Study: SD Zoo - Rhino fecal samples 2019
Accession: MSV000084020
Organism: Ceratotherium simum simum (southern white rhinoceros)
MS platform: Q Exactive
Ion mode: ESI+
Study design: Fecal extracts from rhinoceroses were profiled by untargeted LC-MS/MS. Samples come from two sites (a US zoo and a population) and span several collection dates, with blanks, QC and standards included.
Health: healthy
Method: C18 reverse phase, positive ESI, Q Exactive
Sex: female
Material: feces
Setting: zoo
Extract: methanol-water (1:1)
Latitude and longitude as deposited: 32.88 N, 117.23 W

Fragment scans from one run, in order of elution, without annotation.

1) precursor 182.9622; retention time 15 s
98.0338,0.058  105.0975,0.056  116.9881,0.127  134.9989,0.800  135.9993,0.069  144.9830,0.080  153.0093,0.404  156.9751,0.118
158.9721,1.000  159.9779,0.093  162.0908,0.055  162.9937,0.813  163.9774,0.072  163.9943,0.120  172.9778,0.204  176.9827,0.623
179.9907,0.076

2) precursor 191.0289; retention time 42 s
55.0547,0.083  59.8991,0.043  62.9822,0.053  67.0546,0.087  84.0802,0.046  91.8696,0.057  95.0855,0.057  106.9616,0.050
129.0293,0.057  145.1013,0.058  162.0547,0.127  165.0508,0.084  172.9523,0.059  173.0184,0.064  176.1009,0.055  191.0293,1.000

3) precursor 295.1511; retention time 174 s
84.0806,0.060  253.0865,0.109  277.0883,0.063  277.1412,0.153  295.1518,1.000

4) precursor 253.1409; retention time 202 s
79.0914,0.054  91.0540,0.072  91.8664,0.059  93.0700,0.051  97.0647,0.106  107.0491,0.170  178.8097,0.059  200.8613,0.064
211.0759,0.091  225.0911,0.074  235.1315,0.095  253.1411,1.000

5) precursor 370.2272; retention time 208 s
50.0456,0.086  91.8676,0.103  113.1123,0.109  130.0860,0.110  233.1839,0.102  285.1221,0.113  370.2267,1.000

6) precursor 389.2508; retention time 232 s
67.9002,0.050  104.0705,0.064  125.1467,0.050  389.2500,1.000

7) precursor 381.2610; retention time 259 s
53.1944,0.048  102.4061,0.054  116.3611,0.062  381.2656,1.000

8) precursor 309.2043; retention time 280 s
69.0701,0.097  76.9252,0.056  81.0702,0.163  93.0701,0.087  95.0858,0.143  99.0805,0.065  105.0696,0.077  107.0857,0.090
111.0803,0.074  112.9154,0.061  119.0857,0.088  123.0434,0.057  123.0807,0.094  123.1165,0.107  135.1169,0.108  141.1768,0.074
144.0809,0.196  149.0969,0.061  182.2370,0.065  264.1368,0.083  291.1968,0.144  309.2034,1.000

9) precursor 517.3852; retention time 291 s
122.8804,0.065  124.9701,0.066  232.0470,0.065  308.8765,0.106  517.3879,1.000

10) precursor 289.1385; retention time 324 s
66.9223,0.054  90.9766,0.704  98.9270,0.068  105.0695,0.063  119.9241,0.063  146.9889,0.066  159.9225,0.059  183.0802,0.068
220.9343,0.136  245.8871,0.064  289.1384,1.000

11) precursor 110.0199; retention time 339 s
67.0546,0.057  77.9990,0.152  87.0041,1.000  96.0093,0.085

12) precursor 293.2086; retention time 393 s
69.9217,0.038  81.0698,0.057  95.0855,0.058  246.0189,0.048  286.1011,0.045  293.2085,1.000

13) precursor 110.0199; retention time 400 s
67.0545,0.064  77.9990,0.134  87.0041,1.000  88.0043,0.044  96.0092,0.111

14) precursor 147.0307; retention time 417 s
97.0078,0.046  105.0701,0.046  119.0857,0.059  122.0190,0.067  123.9644,0.206  124.0149,1.000  142.0255,0.105

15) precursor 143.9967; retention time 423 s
56.9653,0.072  62.9294,0.090  70.0129,0.306  79.0180,1.000  84.9598,0.381  88.0232,0.484  97.0080,0.040  102.9703,0.061
120.9649,0.078  121.9662,0.565  122.0192,0.406

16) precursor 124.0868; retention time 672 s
83.0606,0.052  124.0869,1.000
